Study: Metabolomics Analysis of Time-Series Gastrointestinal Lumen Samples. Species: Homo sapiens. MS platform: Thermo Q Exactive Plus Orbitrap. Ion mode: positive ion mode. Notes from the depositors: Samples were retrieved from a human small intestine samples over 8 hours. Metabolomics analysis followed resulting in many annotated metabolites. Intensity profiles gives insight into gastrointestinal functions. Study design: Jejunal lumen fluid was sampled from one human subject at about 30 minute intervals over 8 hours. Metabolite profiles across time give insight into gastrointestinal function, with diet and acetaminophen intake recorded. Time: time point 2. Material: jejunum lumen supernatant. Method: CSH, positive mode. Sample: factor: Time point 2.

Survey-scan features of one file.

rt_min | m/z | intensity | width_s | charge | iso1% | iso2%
3.94 | 298.275 | 1.0e5 | 3 | - | - | -
3.95 | 294.940 | 2.4e5 | 47 | - | - | -
3.95 | 196.220 | 1.1e5 | 2 | - | - | -
3.96 | 214.071 | 2.6e5 | 6 | - | - | -
3.96 | 130.162 | 8.3e4 | 9 | - | - | -
3.97 | 158.035 | 1.1e5 | 5 | - | - | -
3.98 | 356.911 | 2.5e5 | 33 | - | - | -
3.98 | 215.105 | 9.8e4 | 3 | - | - | -
3.98 | 178.123 | 1.1e5 | 12 | - | - | -
3.98 | 507.425 | 1.1e5 | 8 | - | - | -
3.98 | 164.137 | 9.6e4 | 4 | - | - | -
3.98 | 160.032 | 7.8e4 | 7 | - | - | -
3.99 | 352.899 | 2.4e5 | 48 | - | - | -
3.99 | 937.583 | 1.3e5 | 3 | - | - | -
4.00 | 410.857 | 1.1e5 | 14 | - | - | -
4.00 | 160.015 | 8.2e4 | 4 | - | - | -
4.01 | 198.197 | 1.2e5 | 4 | - | - | -
4.02 | 196.162 | 1.7e5 | 5 | - | - | -
4.02 | 140.998 | 9.3e4 | 15 | - | - | -
4.02 | 217.099 | 7.5e4 | 17 | - | - | -
4.03 | 962.676 | 3.7e5 | 2 | 1 | 60 | 10
4.03 | 346.882 | 1.6e5 | 33 | - | - | -
4.03 | 608.879 | 1.3e5 | 16 | - | - | -
4.03 | 436.329 | 1.2e5 | 4 | - | - | -
4.03 | 433.367 | 9.4e4 | 3 | - | - | -
4.05 | 210.059 | 1.3e5 | 6 | - | - | -
4.05 | 130.162 | 1.0e5 | 10 | - | - | -
4.05 | 412.855 | 8.6e4 | 7 | - | - | -
4.05 | 243.942 | 8.2e4 | 7 | - | - | -
4.05 | 170.118 | 8.0e4 | 1 | - | - | -
4.05 | 196.119 | 1.2e5 | 8 | - | - | -
4.06 | 158.020 | 1.2e5 | 22 | - | - | -
4.06 | 186.222 | 1.1e5 | 4 | - | - | -
4.06 | 125.987 | 8.9e4 | 3 | - | - | -
4.08 | 391.317 | 9.9e4 | 6 | - | - | -
4.08 | 478.845 | 9.7e4 | 4 | - | - | -
4.08 | 465.357 | 8.3e4 | 3 | - | - | -
4.08 | 489.480 | 4.3e5 | 2 | 1 | 35 | -
4.08 | 433.417 | 3.8e5 | 3 | 1 | 35 | -
4.08 | 488.874 | 1.8e5 | 23 | - | - | -
4.08 | 228.234 | 9.0e4 | 9 | - | - | -
4.09 | 225.210 | 2.2e5 | 24 | - | - | -
4.09 | 214.113 | 1.5e5 | 3 | - | - | -
4.09 | 414.870 | 1.2e5 | 20 | - | - | -
4.10 | 196.222 | 1.0e5 | 16 | - | - | -
4.10 | 198.238 | 7.6e4 | 3 | - | - | -
4.11 | 180.160 | 1.2e5 | 12 | - | - | -
4.11 | 158.035 | 1.0e5 | 5 | - | - | -
4.11 | 141.139 | 9.5e4 | 9 | - | - | -
4.12 | 218.921 | 2.0e5 | 49 | - | - | -
4.12 | 214.116 | 1.3e5 | 8 | - | - | -
4.12 | 602.862 | 8.1e4 | 9 | - | - | -
4.12 | 492.886 | 7.8e4 | 6 | - | - | -
4.12 | 302.307 | 7.4e4 | 11 | - | - | -
4.13 | 252.047 | 2.2e5 | 30 | - | - | -
4.13 | 198.196 | 1.2e5 | 4 | - | - | -
4.13 | 215.106 | 1.1e5 | 4 | - | - | -
4.14 | 214.109 | 2.5e5 | 15 | - | - | -
4.14 | 456.858 | 9.4e4 | 5 | - | - | -
4.14 | 232.115 | 8.6e4 | 54 | - | - | -
4.14 | 304.895 | 8.2e4 | 4 | - | - | -
4.15 | 298.275 | 1.3e5 | 10 | - | - | -
4.15 | 159.027 | 1.0e5 | 19 | - | - | -
4.15 | 354.896 | 8.4e4 | 4 | - | - | -
4.15 | 157.991 | 8.0e4 | 5 | - | - | -
4.15 | 562.404 | 3.0e5 | 3 | 1 | 34 | -
4.15 | 604.451 | 2.7e5 | 3 | 1 | 47 | -
4.15 | 420.886 | 2.7e5 | 33 | - | - | -
4.15 | 304.262 | 1.0e5 | 5 | - | - | -
4.15 | 626.351 | 8.9e4 | 4 | - | - | -
4.16 | 517.346 | 3.3e5 | 3 | 1 | 42 | -
4.16 | 618.467 | 2.8e5 | 3 | 1 | 56 | -
4.16 | 196.219 | 1.0e5 | 8 | - | - | -
4.17 | 131.163 | 4.7e5 | 4 | - | - | -
4.17 | 196.160 | 1.5e5 | 14 | - | - | -
4.17 | 198.958 | 7.3e4 | 8 | - | - | -
4.18 | 336.252 | 1.7e5 | 11 | - | - | -
4.18 | 258.151 | 1.2e5 | 13 | - | - | -
4.19 | 196.181 | 1.6e5 | 10 | - | - | -
4.19 | 198.197 | 1.3e5 | 3 | - | - | -
4.19 | 420.320 | 9.2e4 | 3 | - | - | -
4.20 | 213.229 | 1.6e5 | 5 | - | - | -
4.20 | 140.998 | 1.1e5 | 21 | - | - | -
4.20 | 186.054 | 7.4e4 | 10 | - | - | -
4.21 | 217.105 | 1.7e5 | 17 | - | - | -
4.21 | 534.874 | 1.4e5 | 25 | - | - | -
4.21 | 776.235 | 1.2e5 | 3 | 1 | 66 | 33
4.21 | 598.850 | 1.1e5 | 5 | - | - | -
4.21 | 484.474 | 8.4e4 | 5 | - | - | -
4.21 | 140.069 | 1.0e5 | 4 | - | - | -
4.21 | 157.084 | 7.9e4 | 7 | - | - | -
4.22 | 318.242 | 2.0e5 | 34 | - | - | -
4.22 | 173.079 | 1.6e5 | 17 | - | - | -
4.22 | 196.162 | 1.5e5 | 11 | - | - | -
4.22 | 398.899 | 1.3e5 | 20 | - | - | -
4.22 | 124.087 | 1.3e5 | 7 | - | - | -
4.22 | 434.018 | 7.4e4 | 13 | - | - | -
4.23 | 482.858 | 7.3e4 | 6 | - | - | -
4.23 | 152.948 | 7.3e4 | 5 | - | - | -
4.24 | 200.953 | 8.1e4 | 4 | - | - | -
4.24 | 540.891 | 1.9e5 | 32 | - | - | -
4.24 | 530.863 | 1.1e5 | 4 | - | - | -
4.25 | 472.904 | 2.2e5 | 32 | - | - | -
4.25 | 198.197 | 1.2e5 | 3 | - | - | -
4.25 | 449.156 | 8.4e4 | 4 | - | - | -
4.26 | 158.063 | 7.7e4 | 20 | - | - | -
4.27 | 524.845 | 1.0e5 | 3 | - | - | -
4.27 | 260.152 | 1.0e5 | 2 | - | - | -
4.27 | 422.883 | 8.9e4 | 8 | - | - | -
4.27 | 196.157 | 7.6e4 | 14 | - | - | -
4.27 | 196.121 | 1.1e5 | 18 | - | - | -
4.27 | 556.862 | 7.6e4 | 6 | - | - | -
4.28 | 164.931 | 1.2e5 | 3 | - | - | -
4.31 | 340.359 | 1.3e5 | 2 | - | - | -
4.31 | 366.374 | 3.6e5 | 27 | 1 | 31 | -
4.31 | 159.027 | 1.0e5 | 11 | - | - | -
4.31 | 214.062 | 8.6e4 | 4 | - | - | -
4.32 | 609.331 | 1.5e5 | 3 | - | - | -
4.32 | 677.318 | 1.2e5 | 4 | - | - | -
4.32 | 616.351 | 1.1e5 | 4 | - | - | -
4.32 | 683.335 | 9.7e4 | 3 | - | - | -
4.32 | 160.032 | 7.6e4 | 9 | - | - | -
4.33 | 538.335 | 1.2e5 | 2 | - | - | -
4.34 | 530.479 | 4.5e5 | 3 | 1 | 23 | -
4.34 | 142.004 | 3.5e5 | 30 | - | - | -
4.34 | 236.168 | 2.6e5 | 7 | - | - | -
4.34 | 751.323 | 2.2e5 | 3 | - | - | -
4.34 | 341.318 | 1.9e5 | 5 | - | - | -
4.34 | 465.378 | 1.9e5 | 7 | - | - | -
4.34 | 539.328 | 1.3e5 | 3 | - | - | -
4.34 | 308.208 | 1.3e5 | 4 | - | - | -
4.34 | 541.343 | 1.1e5 | 3 | - | - | -
4.34 | 383.365 | 1.0e5 | 6 | - | - | -
4.34 | 297.263 | 9.4e4 | 7 | - | - | -
4.34 | 178.134 | 9.2e4 | 5 | - | - | -
4.34 | 281.268 | 8.7e4 | 6 | - | - | -
4.34 | 516.464 | 8.6e4 | 3 | - | - | -
4.35 | 615.347 | 3.4e5 | 4 | - | - | -
4.35 | 422.328 | 1.6e5 | 4 | 1 | 24 | -
4.35 | 416.375 | 1.2e5 | 3 | - | - | -
4.35 | 710.493 | 1.2e5 | 2 | - | - | -
4.35 | 605.319 | 1.2e5 | 3 | - | - | -
4.35 | 304.179 | 9.9e4 | 5 | - | - | -
4.35 | 144.139 | 9.1e4 | 7 | - | - | -
4.35 | 537.331 | 3.3e5 | 4 | - | - | -
4.35 | 196.181 | 1.8e5 | 30 | - | - | -
4.35 | 472.474 | 1.5e5 | 2 | - | - | -
4.35 | 436.329 | 1.4e5 | 9 | - | - | -
4.35 | 741.294 | 9.4e4 | 4 | - | - | -
4.36 | 350.255 | 2.0e5 | 8 | - | - | -
4.36 | 158.035 | 1.4e5 | 2 | - | - | -
4.36 | 215.106 | 1.2e5 | 13 | - | - | -
4.36 | 196.219 | 1.1e5 | 7 | - | - | -
4.36 | 260.152 | 9.2e4 | 5 | - | - | -
4.37 | 125.108 | 3.4e5 | 35 | - | - | -
4.37 | 692.455 | 1.0e5 | 2 | - | - | -
4.38 | 220.935 | 2.7e5 | 46 | - | - | -
4.38 | 130.162 | 8.8e4 | 6 | - | - | -
4.39 | 214.150 | 4.9e5 | 3 | - | - | -
4.39 | 472.438 | 3.6e5 | 3 | 1 | 32 | -
4.39 | 460.271 | 9.2e4 | 3 | - | - | -
4.39 | 434.018 | 8.4e4 | 4 | - | - | -
4.40 | 449.362 | 4.1e5 | 3 | 1 | 31 | -
4.40 | 427.380 | 3.1e5 | 3 | - | - | -
4.40 | 198.177 | 3.0e5 | 6 | - | - | -
4.40 | 444.406 | 2.2e5 | 3 | - | - | -
4.40 | 435.396 | 2.1e5 | 3 | 1 | 20 | -
4.40 | 442.355 | 2.1e5 | 3 | - | - | -
4.40 | 449.339 | 1.9e5 | 4 | - | - | -
4.40 | 239.225 | 1.5e5 | 5 | - | - | -
4.40 | 514.485 | 1.1e5 | 3 | - | - | -
4.40 | 412.320 | 1.0e5 | 2 | - | - | -
4.40 | 196.122 | 8.8e4 | 4 | - | - | -
4.40 | 230.141 | 8.8e4 | 2 | - | - | -
4.40 | 432.240 | 8.4e4 | 6 | - | - | -
4.40 | 592.834 | 7.7e4 | 5 | - | - | -
4.41 | 546.833 | 8.0e4 | 3 | - | - | -
4.41 | 158.154 | 7.6e4 | 3 | - | - | -
4.41 | 173.079 | 1.4e5 | 4 | - | - | -
4.41 | 214.116 | 1.1e5 | 3 | - | - | -
4.42 | 217.099 | 7.7e4 | 4 | - | - | -
4.43 | 449.398 | 1.1e5 | 2 | - | - | -
4.45 | 142.997 | 2.4e5 | 33 | - | - | -
4.45 | 198.197 | 1.4e5 | 13 | - | - | -
4.45 | 214.064 | 1.2e5 | 5 | - | - | -
4.45 | 548.469 | 2.4e5 | 5 | - | - | -
4.45 | 441.335 | 2.0e5 | 3 | 1 | 47 | -
4.45 | 457.309 | 1.4e5 | 3 | - | - | -
4.45 | 405.335 | 1.1e5 | 3 | - | - | -
4.45 | 158.065 | 9.6e4 | 6 | - | - | -
4.46 | 534.454 | 3.0e5 | 5 | 1 | 47 | -
4.46 | 214.113 | 1.6e5 | 13 | - | - | -
4.46 | 246.244 | 8.8e4 | 3 | - | - | -
4.46 | 482.858 | 7.6e4 | 9 | - | - | -
4.47 | 485.304 | 1.2e5 | 6 | 1 | 26 | -
4.47 | 210.059 | 1.2e5 | 3 | - | - | -
4.47 | 859.609 | 1.1e5 | 3 | - | - | -
4.47 | 478.845 | 9.3e4 | 5 | - | - | -
4.47 | 200.953 | 9.1e4 | 4 | - | - | -
4.48 | 180.160 | 1.3e5 | 19 | - | - | -
4.48 | 549.472 | 8.0e4 | 5 | - | - | -
4.48 | 445.122 | 9.4e4 | 3 | - | - | -
4.49 | 158.020 | 1.0e5 | 4 | - | - | -
4.49 | 415.213 | 8.4e4 | 3 | - | - | -
4.49 | 308.208 | 7.5e4 | 4 | - | - | -
4.50 | 430.245 | 2.5e5 | 29 | - | - | -
4.50 | 159.027 | 1.1e5 | 3 | - | - | -
4.50 | 140.998 | 1.1e5 | 11 | - | - | -
4.50 | 556.862 | 1.0e5 | 9 | - | - | -
4.50 | 284.911 | 9.5e4 | 16 | - | - | -
4.51 | 304.895 | 8.0e4 | 6 | - | - | -
4.52 | 214.055 | 9.0e4 | 7 | - | - | -
4.52 | 198.238 | 7.3e4 | 5 | - | - | -
4.53 | 142.004 | 3.0e5 | 12 | - | - | -
4.53 | 130.162 | 9.8e4 | 5 | - | - | -
4.54 | 570.549 | 1.3e5 | 3 | - | - | -
4.54 | 847.607 | 1.1e5 | 4 | - | - | -
4.54 | 419.317 | 9.5e4 | 4 | - | - | -
4.54 | 412.855 | 7.6e4 | 12 | - | - | -
4.55 | 602.862 | 9.0e4 | 2 | - | - | -
4.57 | 196.160 | 1.6e5 | 9 | - | - | -
4.58 | 422.883 | 9.0e4 | 6 | - | - | -
4.59 | 632.530 | 1.1e5 | 3 | - | - | -
4.59 | 228.197 | 9.3e4 | 3 | - | - | -
4.59 | 168.124 | 7.6e4 | 16 | - | - | -
4.60 | 576.468 | 2.6e5 | 3 | 1 | 34 | -
4.60 | 618.514 | 1.4e5 | 3 | 1 | 60 | -
4.60 | 214.063 | 1.1e5 | 9 | - | - | -
4.60 | 569.366 | 1.1e5 | 3 | - | - | -
4.61 | 252.047 | 1.9e5 | 28 | - | - | -
4.61 | 215.106 | 1.2e5 | 8 | - | - | -
4.61 | 260.152 | 8.4e4 | 6 | - | - | -
4.61 | 462.875 | 7.4e4 | 12 | - | - | -
4.62 | 158.035 | 1.2e5 | 6 | - | - | -
4.63 | 197.168 | 1.3e5 | 36 | - | - | -
4.63 | 159.027 | 1.1e5 | 15 | - | - | -
4.63 | 230.141 | 8.4e4 | 4 | - | - | -
4.63 | 196.185 | 7.4e4 | 3 | - | - | -
4.64 | 196.220 | 9.9e4 | 7 | - | - | -
4.64 | 160.032 | 8.6e4 | 2 | - | - | -
4.64 | 198.236 | 7.9e4 | 6 | - | - | -
4.64 | 782.550 | 1.2e5 | 3 | - | - | -
4.64 | 302.142 | 1.0e5 | 4 | - | - | -
4.64 | 187.127 | 7.8e4 | 17 | - | - | -
4.65 | 803.546 | 3.8e5 | 29 | 1 | 48 | -
4.65 | 294.244 | 9.8e4 | 3 | - | - | -
4.65 | 740.503 | 9.4e4 | 2 | - | - | -
4.65 | 796.566 | 8.2e4 | 3 | - | - | -
4.66 | 755.559 | 2.1e5 | 7 | - | - | -
4.66 | 456.858 | 1.1e5 | 5 | - | - | -
4.66 | 569.387 | 9.5e4 | 3 | - | - | -
4.66 | 138.092 | 8.5e4 | 5 | - | - | -
4.67 | 217.105 | 1.8e5 | 17 | - | - | -
4.67 | 213.233 | 1.0e5 | 5 | - | - | -
4.67 | 280.891 | 8.6e4 | 6 | - | - | -
4.68 | 198.134 | 8.1e4 | 4 | - | - | -
4.68 | 222.113 | 7.9e4 | 5 | - | - | -
4.68 | 125.108 | 3.5e5 | 10 | - | - | -
4.68 | 214.152 | 1.9e5 | 2 | - | - | -
4.68 | 196.119 | 1.0e5 | 4 | - | - | -
4.68 | 199.181 | 8.3e4 | 5 | - | - | -
4.68 | 157.991 | 7.3e4 | 4 | - | - | -
4.70 | 466.887 | 1.7e5 | 44 | - | - | -
4.70 | 196.162 | 1.3e5 | 7 | - | - | -
4.70 | 850.253 | 1.2e5 | 2 | 1 | 71 | 37
4.70 | 368.390 | 1.1e5 | 2 | - | - | -
4.70 | 756.561 | 1.0e5 | 5 | - | - | -
4.70 | 310.239 | 8.1e4 | 4 | - | - | -
4.71 | 352.899 | 2.6e5 | 44 | - | - | -
4.71 | 158.191 | 1.2e5 | 7 | - | - | -
4.71 | 614.410 | 1.2e5 | 7 | - | - | -
4.71 | 739.574 | 1.1e5 | 2 | - | - | -
4.71 | 198.196 | 1.1e5 | 4 | - | - | -
4.71 | 144.139 | 8.7e4 | 3 | - | - | -
4.71 | 546.833 | 8.9e4 | 4 | - | - | -
4.72 | 196.179 | 1.4e5 | 19 | - | - | -
4.72 | 199.184 | 1.0e5 | 10 | - | - | -
4.72 | 170.028 | 9.3e4 | 2 | - | - | -
4.72 | 183.194 | 8.5e4 | 3 | - | - | -
4.73 | 217.099 | 9.3e4 | 5 | - | - | -
4.73 | 196.156 | 7.5e4 | 9 | - | - | -
4.74 | 122.097 | 1.3e5 | 8 | - | - | -
4.74 | 321.261 | 8.4e4 | 5 | - | - | -
4.74 | 983.719 | 1.3e5 | 3 | - | - | -
4.75 | 158.035 | 1.0e5 | 7 | - | - | -
4.75 | 214.060 | 8.7e4 | 5 | - | - | -
4.77 | 198.177 | 2.7e5 | 23 | - | - | -
4.78 | 218.921 | 1.7e5 | 44 | - | - | -
4.78 | 196.222 | 8.8e4 | 6 | - | - | -
4.78 | 232.115 | 8.1e4 | 9 | - | - | -
4.79 | 354.896 | 9.2e4 | 5 | - | - | -
4.80 | 196.121 | 9.9e4 | 5 | - | - | -
4.80 | 213.228 | 1.6e5 | 4 | - | - | -
4.80 | 159.027 | 1.2e5 | 21 | - | - | -
4.80 | 692.837 | 7.4e4 | 8 | - | - | -
4.81 | 196.160 | 1.8e5 | 7 | - | - | -
4.81 | 626.351 | 1.3e5 | 4 | - | - | -
4.81 | 436.329 | 1.1e5 | 9 | - | - | -
4.81 | 158.020 | 1.1e5 | 10 | - | - | -
4.81 | 157.992 | 7.9e4 | 8 | - | - | -
4.81 | 215.035 | 7.5e4 | 4 | - | - | -
4.81 | 234.116 | 7.4e4 | 5 | - | - | -
4.82 | 703.577 | 4.1e5 | 4 | 1 | 50 | -
4.82 | 225.210 | 2.5e5 | 44 | - | - | -
4.82 | 211.194 | 1.5e5 | 7 | - | - | -
4.82 | 410.857 | 1.3e5 | 3 | - | - | -
4.82 | 334.236 | 9.3e4 | 5 | - | - | -
4.83 | 209.202 | 7.6e4 | 4 | - | - | -
4.83 | 196.181 | 1.9e5 | 23 | - | - | -
4.83 | 227.207 | 8.4e4 | 2 | - | - | -
4.83 | 143.155 | 7.7e4 | 3 | - | - | -
4.84 | 336.252 | 2.0e5 | 17 | - | - | -
4.84 | 214.117 | 1.3e5 | 6 | - | - | -
4.84 | 142.160 | 1.1e5 | 15 | - | - | -
4.84 | 215.106 | 9.8e4 | 5 | - | - | -
4.84 | 200.953 | 9.5e4 | 6 | - | - | -
4.85 | 216.923 | 4.6e5 | 45 | - | - | -
4.85 | 302.307 | 8.3e4 | 2 | - | - | -
4.86 | 320.257 | 3.7e5 | 44 | - | - | -
4.86 | 462.875 | 7.6e4 | 14 | - | - | -
4.86 | 308.208 | 7.6e4 | 6 | - | - | -
4.87 | 360.325 | 1.4e5 | 3 | - | - | -
4.87 | 233.123 | 7.8e4 | 6 | - | - | -
4.87 | 168.124 | 7.6e4 | 5 | - | - | -
4.88 | 524.845 | 1.1e5 | 13 | - | - | -
4.88 | 186.186 | 7.9e4 | 3 | - | - | -
4.89 | 366.374 | 1.6e5 | 9 | - | - | -
4.89 | 460.271 | 9.0e4 | 2 | - | - | -
4.89 | 260.152 | 8.6e4 | 6 | - | - | -
4.89 | 228.197 | 7.9e4 | 2 | - | - | -
4.89 | 312.255 | 7.7e4 | 3 | - | - | -
4.89 | 167.035 | 7.7e4 | 7 | - | - | -
4.89 | 243.244 | 7.4e4 | 10 | - | - | -
4.90 | 278.894 | 2.0e5 | 45 | - | - | -
4.90 | 278.249 | 9.0e4 | 10 | - | - | -
4.90 | 420.886 | 2.8e5 | 44 | - | - | -
4.90 | 241.174 | 2.2e5 | 11 | - | - | -
4.90 | 341.318 | 2.0e5 | 6 | - | - | -
4.90 | 301.195 | 1.9e5 | 31 | - | - | -
4.90 | 346.882 | 1.9e5 | 11 | - | - | -
4.90 | 716.569 | 1.8e5 | 2 | - | - | -
4.90 | 738.551 | 1.7e5 | 2 | - | - | -
4.90 | 465.378 | 1.7e5 | 23 | - | - | -
4.90 | 755.558 | 1.7e5 | 2 | - | - | -
4.90 | 549.396 | 1.1e5 | 2 | - | - | -
4.90 | 534.454 | 1.0e5 | 5 | - | - | -
4.90 | 359.328 | 1.0e5 | 5 | - | - | -
4.90 | 397.380 | 1.0e5 | 4 | - | - | -
4.90 | 498.903 | 1.0e5 | 5 | - | - | -
4.90 | 196.157 | 9.2e4 | 7 | - | - | -
4.90 | 385.380 | 8.9e4 | 12 | - | - | -
4.90 | 195.186 | 8.2e4 | 4 | - | - | -
4.90 | 357.312 | 8.2e4 | 3 | - | - | -
4.90 | 419.317 | 8.1e4 | 4 | - | - | -
4.90 | 706.541 | 7.6e4 | 2 | - | - | -
4.90 | 234.116 | 7.4e4 | 9 | - | - | -
4.91 | 369.353 | 2.7e5 | 3 | - | - | -
4.91 | 472.904 | 2.6e5 | 44 | - | - | -
4.91 | 450.359 | 1.3e5 | 9 | - | - | -
4.91 | 598.850 | 1.1e5 | 15 | - | - | -
4.91 | 196.222 | 8.7e4 | 5 | - | - | -
4.92 | 608.879 | 1.6e5 | 17 | - | - | -
4.92 | 291.244 | 8.7e4 | 9 | - | - | -
4.92 | 187.127 | 8.0e4 | 8 | - | - | -
4.93 | 237.077 | 1.3e5 | 7 | - | - | -
4.93 | 383.365 | 1.2e5 | 5 | - | - | -
4.93 | 140.998 | 9.1e4 | 14 | - | - | -
4.93 | 164.931 | 1.2e5 | 37 | - | - | -
4.93 | 507.404 | 9.2e4 | 2 | - | - | -
4.93 | 157.991 | 8.0e4 | 5 | - | - | -
4.94 | 318.242 | 2.3e5 | 44 | 1 | 19 | -
4.94 | 480.397 | 2.3e5 | 15 | - | - | -
4.94 | 494.413 | 2.0e5 | 12 | - | - | -
4.94 | 140.069 | 1.9e5 | 7 | - | - | -
4.94 | 436.329 | 1.8e5 | 5 | - | - | -
4.94 | 196.160 | 1.7e5 | 10 | - | - | -
4.94 | 422.883 | 1.4e5 | 10 | - | - | -
4.94 | 304.262 | 1.4e5 | 12 | - | - | -
4.94 | 422.328 | 1.2e5 | 11 | - | - | -
4.94 | 294.244 | 1.1e5 | 7 | - | - | -
4.94 | 239.150 | 1.1e5 | 5 | - | - | -
4.94 | 196.120 | 1.0e5 | 10 | - | - | -
4.94 | 132.139 | 8.4e4 | 5 | - | - | -
4.94 | 490.872 | 8.0e4 | 8 | - | - | -
4.94 | 592.834 | 7.8e4 | 3 | - | - | -
4.95 | 540.891 | 2.0e5 | 44 | - | - | -
4.95 | 214.116 | 1.3e5 | 5 | - | - | -
4.96 | 492.886 | 8.2e4 | 12 | - | - | -
4.96 | 218.152 | 9.6e4 | 5 | - | - | -
4.97 | 252.047 | 2.2e5 | 10 | - | - | -
4.97 | 152.948 | 1.0e5 | 3 | - | - | -
4.97 | 243.943 | 9.1e4 | 11 | - | - | -
4.97 | 352.247 | 9.0e4 | 5 | - | - | -
4.97 | 198.237 | 8.4e4 | 9 | - | - | -
4.97 | 130.162 | 8.2e4 | 8 | - | - | -
4.97 | 482.858 | 8.1e4 | 12 | - | - | -
4.98 | 424.898 | 2.0e5 | 10 | - | - | -
4.98 | 258.151 | 1.5e5 | 11 | - | - | -
4.98 | 214.120 | 1.3e5 | 3 | - | - | -
4.98 | 196.220 | 9.9e4 | 13 | - | - | -
